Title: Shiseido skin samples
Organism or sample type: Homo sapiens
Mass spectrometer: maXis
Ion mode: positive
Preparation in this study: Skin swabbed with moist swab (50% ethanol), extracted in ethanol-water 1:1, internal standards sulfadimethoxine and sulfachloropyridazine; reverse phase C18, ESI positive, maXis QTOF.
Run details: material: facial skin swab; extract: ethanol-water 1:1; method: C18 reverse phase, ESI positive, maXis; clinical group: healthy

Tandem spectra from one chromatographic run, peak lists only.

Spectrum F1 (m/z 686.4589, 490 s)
VS (>70%): 684.465. S (30-70%): 124.114, 179.005, 221.137, 411.227, 415.230, 457.342, 519.363, 631.509, 660.448, 683.147, 683.510, 684.009, 684.955.

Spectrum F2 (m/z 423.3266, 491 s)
VS (>70%): 423.330. S (30-70%): 203.022, 400.251. M (10-30%): 131.001, 174.016, 176.983, 187.001, 187.041, 225.096, 245.096, 270.144, 395.244, 407.359, 411.254.

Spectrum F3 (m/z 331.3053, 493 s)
VS (>70%): 313.288. S (30-70%): 131.089, 147.081, 153.091, 161.099. M (10-30%): 96.089, 122.973, 290.792, 328.096, 329.230. W (<10%): 161.199.

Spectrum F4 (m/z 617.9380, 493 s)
VS (>70%): 89.059, 615.428. S (30-70%): 117.092, 161.117, 177.111, 221.139, 254.160, 375.203, 421.238, 463.252, 492.870, 597.367, 609.419, 615.602.

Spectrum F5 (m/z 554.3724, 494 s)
VS (>70%): 554.367. M (10-30%): 333.184, 551.400, 552.396. W (<10%): 113.137, 177.113, 206.149, 232.134, 249.979, 283.176, 383.764, 385.188, 426.234, 543.873.

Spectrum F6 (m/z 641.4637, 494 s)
VS (>70%): 641.460. W (<10%): 144.079, 207.020, 245.111, 382.842, 387.245, 451.367, 519.809, 550.641, 569.404, 590.412, 611.410, 613.832, 615.356.

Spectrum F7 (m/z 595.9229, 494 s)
VS (>70%): 177.111, 595.930. S (30-70%): 133.088, 188.105, 377.208, 380.297, 461.263, 587.411, 587.914. M (10-30%): 139.143, 166.089, 333.193, 463.254, 487.281.

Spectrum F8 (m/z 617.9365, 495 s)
VS (>70%): 177.110, 615.449, 617.932. S (30-70%): 113.132, 117.090, 133.087, 243.128, 337.340, 443.286, 571.342, 608.433, 609.913, 615.949, 616.433.

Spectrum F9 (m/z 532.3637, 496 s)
VS (>70%): 89.062, 89.084, 195.096, 266.284, 515.374, 523.358. S (30-70%): 277.136, 337.316, 365.139, 371.277, 469.772, 507.201, 525.305, 529.409.

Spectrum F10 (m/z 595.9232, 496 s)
VS (>70%): 595.920. S (30-70%): 133.085, 177.112, 221.138, 327.326, 338.322. M (10-30%): 97.100, 162.119, 166.091, 310.324, 486.736, 510.841, 511.847, 529.340.

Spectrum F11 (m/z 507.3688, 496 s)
VS (>70%): 373.215, 507.362. S (30-70%): 110.104, 133.084, 171.062, 178.113, 187.133, 481.255, 488.015, 490.919. M (10-30%): 289.213, 447.284, 482.256, 503.290.

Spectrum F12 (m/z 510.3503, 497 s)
VS (>70%): 510.343. S (30-70%): 493.402. M (10-30%): 89.059, 93.070, 95.084, 101.060, 171.061, 251.196, 255.223, 283.193, 307.162, 334.187, 373.732, 421.244.

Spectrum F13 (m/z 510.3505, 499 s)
VS (>70%): 510.348. W (<10%): 89.059, 133.087, 177.114, 197.230, 339.267, 349.183, 350.815, 357.663, 377.226, 403.322, 499.348, 499.848, 508.371.

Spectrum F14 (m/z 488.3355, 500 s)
VS (>70%): 488.334. M (10-30%): 85.101, 133.085, 188.107, 219.115, 351.193, 437.280, 479.820, 481.260. W (<10%): 134.093, 234.111, 315.827, 435.250, 467.802.

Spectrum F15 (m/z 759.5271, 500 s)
VS (>70%): 759.523. W (<10%): 87.045, 309.280, 358.344, 466.294, 467.307, 559.340, 620.450, 658.122, 661.436, 700.615, 725.623, 730.477, 756.482.

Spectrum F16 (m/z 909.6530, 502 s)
VS (>70%): 909.646. W (<10%): 109.069, 235.781, 271.211, 310.280, 365.969, 457.212, 599.428, 745.464, 807.544, 894.567, 905.687, 906.707, 907.710.

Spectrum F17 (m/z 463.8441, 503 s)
VS (>70%): 210.121, 329.191, 445.394. S (30-70%): 97.104, 99.117, 135.098, 155.176, 166.096, 177.117, 232.140, 253.317, 300.296, 437.245, 445.034.

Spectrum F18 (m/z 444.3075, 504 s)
VS (>70%): 444.303. M (10-30%): 184.891, 216.934, 226.957, 286.809, 300.890, 304.818, 325.961, 383.350, 424.747, 429.099. W (<10%): 284.829, 386.164.

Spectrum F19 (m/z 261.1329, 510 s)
VS (>70%): 261.132. M (10-30%): 150.099, 238.917, 259.154. W (<10%): 253.914.

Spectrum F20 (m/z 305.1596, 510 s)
VS (>70%): 305.156. M (10-30%): 208.974, 239.887, 263.880, 263.899, 265.893, 285.814. W (<10%): 217.885, 236.128, 247.096, 303.179.

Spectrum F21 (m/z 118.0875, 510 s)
VS (>70%): 118.086. M (10-30%): 99.512. W (<10%): 115.992.

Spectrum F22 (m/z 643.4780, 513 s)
VS (>70%): 643.476. W (<10%): 133.076, 171.018, 215.091, 217.125, 254.290, 259.925, 327.210, 345.033, 356.864, 499.351, 560.370, 562.635, 641.559.

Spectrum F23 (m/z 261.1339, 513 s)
VS (>70%): 261.131. W (<10%): 184.099, 209.886.

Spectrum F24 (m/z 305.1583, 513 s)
VS (>70%): 305.159. M (10-30%): 281.893. W (<10%): 263.891, 295.076.

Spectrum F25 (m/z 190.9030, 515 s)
VS (>70%): 107.964.

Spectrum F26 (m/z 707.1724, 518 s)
VS (>70%): 707.162. S (30-70%): 705.515. M (10-30%): 107.963, 162.906, 233.080, 283.270, 374.044, 419.232, 487.326, 616.081, 662.906, 663.086, 679.414, 704.495.

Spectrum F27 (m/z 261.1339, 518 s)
VS (>70%): 261.132. W (<10%): 190.108, 221.858.

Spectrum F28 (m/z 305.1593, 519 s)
VS (>70%): 305.157. M (10-30%): 281.893. W (<10%): 194.087, 237.896, 238.906, 263.888, 282.904.

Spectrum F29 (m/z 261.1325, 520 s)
VS (>70%): 261.131. W (<10%): 260.128, 260.154, 261.360.

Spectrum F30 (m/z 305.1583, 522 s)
VS (>70%): 305.159. M (10-30%): 261.146, 303.147. W (<10%): 113.058, 160.859, 215.893, 258.888, 260.861, 281.916, 281.998, 282.197.
